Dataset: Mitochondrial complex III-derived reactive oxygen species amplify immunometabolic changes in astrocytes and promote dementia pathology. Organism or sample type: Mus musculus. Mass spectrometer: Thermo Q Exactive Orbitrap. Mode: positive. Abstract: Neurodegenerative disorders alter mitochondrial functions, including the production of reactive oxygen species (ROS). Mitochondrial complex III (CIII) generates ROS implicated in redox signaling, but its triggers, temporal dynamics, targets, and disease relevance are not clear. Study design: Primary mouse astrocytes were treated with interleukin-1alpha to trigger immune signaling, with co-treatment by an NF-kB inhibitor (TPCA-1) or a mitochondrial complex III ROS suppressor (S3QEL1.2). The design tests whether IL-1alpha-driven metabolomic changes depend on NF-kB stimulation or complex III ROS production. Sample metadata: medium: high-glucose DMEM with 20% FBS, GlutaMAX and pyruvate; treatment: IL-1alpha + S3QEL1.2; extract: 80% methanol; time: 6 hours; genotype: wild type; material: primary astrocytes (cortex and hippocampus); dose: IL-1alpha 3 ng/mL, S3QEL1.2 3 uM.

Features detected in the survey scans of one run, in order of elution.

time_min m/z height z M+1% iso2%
8.93 139.988 4.1e4 - - -
8.93 82.997 3.9e4 - - -
8.93 157.974 3.5e4 - - -
8.93 395.599 3.3e4 - - -
8.93 350.092 2.8e4 - - -
8.95 79.021 4.1e5 - - -
8.95 184.045 3.8e5 1 11 22
8.95 196.004 3.7e5 1 3 -
8.95 122.071 3.6e5 1 9 -
8.95 261.144 3.3e5 1 12 -
8.95 181.028 2.2e5 - - -
8.95 144.048 2.0e5 - - -
8.95 482.090 2.0e5 1 22 -
8.95 307.062 1.9e5 1 24 23
8.95 264.071 1.8e5 - - -
8.95 164.067 1.5e5 - - -
8.95 587.169 1.3e5 1 47 -
8.95 197.001 1.2e5 - - -
8.95 301.016 1.2e5 - - -
8.95 144.102 1.2e5 - - -
8.95 183.078 1.1e5 - - -
8.95 445.146 1.1e5 1 36 -
8.95 222.055 1.0e5 - - -
8.95 286.053 1.0e5 - - -
8.95 184.073 9.8e4 - - -
8.95 444.135 7.5e4 - - -
8.95 647.177 7.4e4 1 56 -
8.95 175.001 6.3e4 - - -
8.95 121.065 5.7e4 - - -
8.95 526.125 5.7e4 - - -
8.95 504.072 5.4e4 - - -
8.95 324.092 5.4e4 - - -
8.95 685.132 4.9e4 - - -
8.95 386.078 4.8e4 - - -
8.95 348.070 4.7e4 - - -
8.95 168.065 4.5e4 - - -
8.95 528.104 4.5e4 - - -
8.95 183.010 4.3e4 - - -
8.95 426.150 4.0e4 - - -
8.95 237.030 4.0e4 - - -
8.95 383.103 3.9e4 - - -
8.95 241.049 3.9e4 - - -
8.95 108.044 3.8e4 - - -
8.95 391.101 3.7e4 - - -
8.95 548.107 3.4e4 - - -
8.95 117.102 3.3e4 - - -
8.95 266.069 3.1e4 - - -
8.95 323.082 3.1e4 - - -
8.95 138.091 3.1e4 - - -
8.95 160.075 3.1e4 - - -
8.95 279.038 2.9e4 - - -
8.95 185.115 2.9e4 - - -
8.98 304.087 2.9e5 1 19 13
8.98 565.187 2.8e5 1 43 20
8.98 173.092 1.2e5 - - -
8.98 564.177 5.3e4 - - -
8.98 328.082 4.6e4 - - -
8.98 395.097 3.9e4 - - -
8.98 768.230 3.5e4 - - -
8.98 112.062 3.4e4 - - -
8.98 107.049 3.1e4 - - -
8.98 108.081 2.8e4 - - -
9.00 223.107 3.4e5 - - -
9.00 250.051 8.3e4 - - -
9.00 260.074 5.5e4 - - -
9.00 81.033 3.6e4 - - -
9.00 295.128 3.5e4 - - -
9.02 122.071 3.7e5 1 9 -
9.02 203.052 8.1e4 - - -
9.02 413.083 2.9e4 - - -
9.04 228.097 2.5e5 - - -
9.04 122.081 1.4e5 - - -
9.04 164.070 9.4e4 - - -
9.04 161.092 4.4e4 - - -
9.04 156.102 4.1e4 - - -
9.04 218.027 2.8e4 - - -
9.06 244.094 5.1e4 - - -
9.06 142.050 5.0e4 - - -
9.06 308.047 3.7e4 - - -
9.06 187.036 3.1e4 - - -
9.08 118.081 2.9e4 - - -
9.10 177.087 1.0e5 - - -
9.10 244.129 3.1e4 - - -
9.10 134.060 2.9e4 - - -
9.14 357.213 5.1e4 - - -
9.14 84.057 3.2e4 - - -
9.17 361.083 7.0e4 - - -
9.17 348.039 4.6e4 - - -
9.17 152.037 3.7e4 - - -
9.17 222.000 2.9e4 - - -
9.17 248.004 2.9e4 - - -
9.19 210.100 1.8e5 1 8 -
9.19 157.061 7.8e4 - - -
9.19 197.001 7.0e4 - - -
9.19 329.006 6.7e4 - - -
9.19 240.027 4.1e4 - - -
9.19 94.032 3.4e4 - - -
9.19 118.092 2.9e4 - - -
9.19 249.001 2.8e4 - - -
9.21 243.983 5.5e4 - - -
9.21 118.082 5.5e4 - - -
9.21 227.087 4.5e4 - - -
9.21 249.069 3.5e4 - - -
9.21 199.108 3.0e4 - - -
9.21 288.030 3.0e4 - - -
9.23 304.050 6.2e4 - - -
9.23 120.090 3.9e4 - - -
9.23 203.102 3.5e4 - - -
9.23 87.044 3.1e4 - - -
9.25 197.089 1.6e5 - - -
9.25 157.097 2.9e4 - - -
9.27 282.068 1.8e5 1 16 17
9.27 132.065 1.4e5 - - -
9.27 300.991 2.9e4 - - -
9.32 363.099 1.6e5 1 20 11
9.32 385.081 8.6e4 - - -
9.32 303.032 6.5e4 - - -
9.32 100.112 3.5e4 - - -
9.32 345.026 3.4e4 - - -
9.32 119.083 3.1e4 - - -
9.32 263.023 2.8e4 - - -
9.34 287.058 3.6e5 1 14 13
9.34 387.134 1.1e5 1 21 -
9.34 309.041 1.1e5 - - -
9.34 203.015 1.1e5 - - -
9.34 194.048 5.6e4 - - -
9.34 369.061 4.6e4 - - -
9.34 174.033 3.9e4 - - -
9.34 169.133 3.0e4 - - -
9.39 127.050 1.4e5 - - -
9.43 218.113 1.2e5 - - -
9.43 325.014 4.5e4 - - -
9.45 146.980 2.0e5 - - -
9.45 457.111 7.2e4 - - -
9.50 128.953 1.3e5 - - -
9.50 243.108 3.0e4 - - -
9.52 276.144 7.2e4 - - -
9.52 195.122 2.8e4 - - -
9.54 183.043 4.3e4 - - -
9.56 106.086 3.2e5 - - -
9.56 103.087 1.9e5 - - -
9.56 225.022 7.9e4 - - -
9.56 164.930 4.5e4 - - -
9.56 393.297 3.6e4 - - -
9.56 260.171 3.0e4 - - -
9.58 148.097 4.0e5 1 6 -
9.58 285.043 3.7e5 1 17 13
9.58 247.140 3.0e5 1 10 -
9.58 188.035 1.9e5 - - -
9.58 406.131 1.3e5 - - -
9.58 233.063 1.2e5 - - -
9.58 230.121 9.9e4 1 22 -
9.58 240.095 5.3e4 - - -
9.58 174.087 4.6e4 - - -
9.58 98.071 4.5e4 - - -
9.58 127.086 4.1e4 - - -
9.58 165.001 2.9e4 - - -
9.58 786.163 2.9e4 - - -
9.61 116.107 6.8e4 - - -
9.61 322.999 5.7e4 - - -
9.61 118.083 4.2e4 - - -
9.61 168.049 2.8e4 - - -
9.63 342.043 1.3e5 1 18 -
9.63 203.040 1.3e5 - - -
9.63 481.080 1.2e5 1 30 -
9.63 198.089 9.7e4 - - -
9.63 244.066 8.3e4 - - -
9.63 273.107 8.2e4 - - -
9.63 307.062 7.5e4 - - -
9.63 443.124 6.3e4 - - -
9.63 342.059 4.8e4 - - -
9.63 261.121 4.7e4 - - -
9.63 388.057 3.5e4 - - -
9.63 231.145 3.3e4 - - -
9.63 344.134 3.2e4 - - -
9.63 306.084 3.2e4 - - -
9.63 240.027 3.1e4 - - -
9.63 401.214 2.8e4 - - -
9.63 246.181 2.8e4 - - -
9.65 244.079 3.5e5 1 11 -
9.65 307.026 1.6e5 - - -
9.65 190.107 1.5e5 - - -
9.65 383.103 1.4e5 1 23 -
9.65 390.105 1.3e5 - - -
9.65 250.050 1.3e5 - - -
9.65 323.082 1.1e5 1 19 -
9.65 293.071 9.9e4 2 61 -
9.65 407.075 8.5e4 - - -
9.65 280.043 7.8e4 - - -
9.65 216.066 6.8e4 - - -
9.65 383.115 4.4e4 - - -
9.65 282.040 4.2e4 - - -
9.65 219.026 3.9e4 - - -
9.65 163.053 3.9e4 - - -
9.65 306.029 3.6e4 - - -
9.65 143.018 3.0e4 - - -
9.65 279.101 3.0e4 - - -
9.65 210.079 2.9e4 - - -
9.65 419.080 2.7e4 - - -
9.67 239.139 5.8e4 - - -
